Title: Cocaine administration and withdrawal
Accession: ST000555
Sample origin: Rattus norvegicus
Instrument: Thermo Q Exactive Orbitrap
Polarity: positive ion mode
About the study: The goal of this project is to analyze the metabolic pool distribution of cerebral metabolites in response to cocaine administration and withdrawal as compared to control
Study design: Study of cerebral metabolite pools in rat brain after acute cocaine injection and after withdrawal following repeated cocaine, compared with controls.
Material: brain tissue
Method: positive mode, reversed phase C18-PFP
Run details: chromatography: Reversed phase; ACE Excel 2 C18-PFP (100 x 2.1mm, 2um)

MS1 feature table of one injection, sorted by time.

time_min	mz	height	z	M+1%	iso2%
4.50	538.1	3.2e4	-	-	-
4.50	285.0	2.4e4	-	-	-
4.51	551.2	6.2e4	-	-	-
4.51	522.9	3.9e4	-	-	-
4.51	917.2	3.1e4	-	-	-
4.51	552.3	4.2e4	-	-	-
4.51	533.9	3.4e4	-	-	-
4.51	547.1	2.9e4	1	41	-
4.52	331.0	6.5e4	-	-	-
4.52	743.3	4.7e4	-	-	-
4.52	212.2	3.8e4	-	-	-
4.52	314.1	3.7e4	-	-	-
4.52	544.8	3.6e4	-	-	-
4.52	557.7	3.5e4	-	-	-
4.52	331.9	3.4e4	-	-	-
4.52	248.1	2.9e4	-	-	-
4.52	559.6	2.6e4	-	-	-
4.53	573.1	6.0e4	-	-	-
4.53	261.2	4.1e4	-	-	-
4.53	224.1	3.1e4	-	-	-
4.53	926.8	2.8e4	1	43	-
4.54	902.2	4.6e4	-	-	-
4.54	960.1	3.9e4	-	-	-
4.54	908.4	3.6e4	-	-	-
4.54	568.6	3.4e4	-	-	-
4.54	254.3	2.9e4	-	-	-
4.54	575.6	2.9e4	-	-	-
4.54	911.0	2.6e4	-	-	-
4.54	192.2	1.0e5	-	-	-
4.54	584.3	9.8e4	1	26	-
4.54	895.0	8.0e4	1	31	-
4.54	897.2	4.1e4	-	-	-
4.54	208.3	4.1e4	-	-	-
4.54	571.1	3.7e4	-	-	-
4.54	910.4	3.4e4	-	-	-
4.54	911.8	3.4e4	1	73	-
4.54	566.9	2.7e4	-	-	-
4.54	941.9	2.7e4	-	-	-
4.54	219.1	2.6e4	-	-	-
4.55	895.4	7.0e4	1	36	-
4.55	579.8	4.2e4	-	-	-
4.55	827.8	3.6e4	1	61	-
4.55	906.9	3.0e4	-	-	-
4.55	586.5	2.9e4	-	-	-
4.55	827.2	2.8e4	-	-	-
4.55	890.5	2.7e4	-	-	-
4.55	904.1	2.7e4	1	72	-
4.55	848.5	2.6e4	-	-	-
4.55	86.5	2.5e4	-	-	-
4.56	595.0	6.0e4	1	54	-
4.56	590.7	5.5e4	1	38	-
4.56	577.9	3.9e4	-	-	-
4.56	984.2	3.2e4	-	-	-
4.56	920.3	3.2e4	-	-	-
4.56	832.6	3.2e4	-	-	-
4.56	902.7	3.1e4	-	-	-
4.56	970.2	2.6e4	-	-	-
4.56	906.1	2.5e4	-	-	-
4.56	915.9	2.5e4	-	-	-
4.56	606.4	2.4e4	-	-	-
4.56	821.9	4.3e4	1	58	-
4.56	833.3	3.6e4	-	-	-
4.56	849.5	3.5e4	-	-	-
4.56	597.3	2.8e4	1	58	-
4.56	907.6	2.6e4	-	-	-
4.56	829.5	2.6e4	-	-	-
4.57	95.0	9.2e4	-	-	-
4.57	497.6	2.6e4	-	-	-
4.57	601.5	2.5e4	-	-	-
4.57	603.7	2.4e4	-	-	-
4.58	617.2	5.6e4	1	59	-
4.58	618.5	3.0e4	-	-	-
4.58	207.9	5.4e4	-	-	-
4.58	222.3	4.3e4	-	-	-
4.58	317.2	4.3e4	-	-	-
4.58	846.5	3.8e4	-	-	-
4.58	316.3	3.8e4	-	-	-
4.58	918.2	2.6e4	-	-	-
4.59	506.0	3.0e4	-	-	-
4.59	515.9	2.9e4	-	-	-
4.59	615.1	2.6e4	1	33	-
4.59	245.2	2.4e4	-	-	-
4.60	640.6	3.6e4	1	38	-
4.61	515.1	3.7e4	-	-	-
4.61	524.8	3.2e4	-	-	-
4.61	866.3	2.9e4	-	-	-
4.61	840.0	2.7e4	-	-	-
4.62	532.7	7.3e4	1	25	-
4.62	268.7	3.7e4	-	-	-
4.62	661.1	3.6e4	1	35	-
4.62	523.9	3.3e4	-	-	-
4.62	882.7	2.7e4	-	-	-
4.62	207.6	2.6e4	-	-	-
4.62	939.2	2.5e4	-	-	-
4.63	542.3	6.0e4	1	39	-
4.63	538.2	2.7e4	-	-	-
4.63	890.5	2.4e4	-	-	-
4.64	195.0	6.6e4	-	-	-
4.64	553.1	3.2e4	-	-	-
4.64	541.3	3.0e4	-	-	-
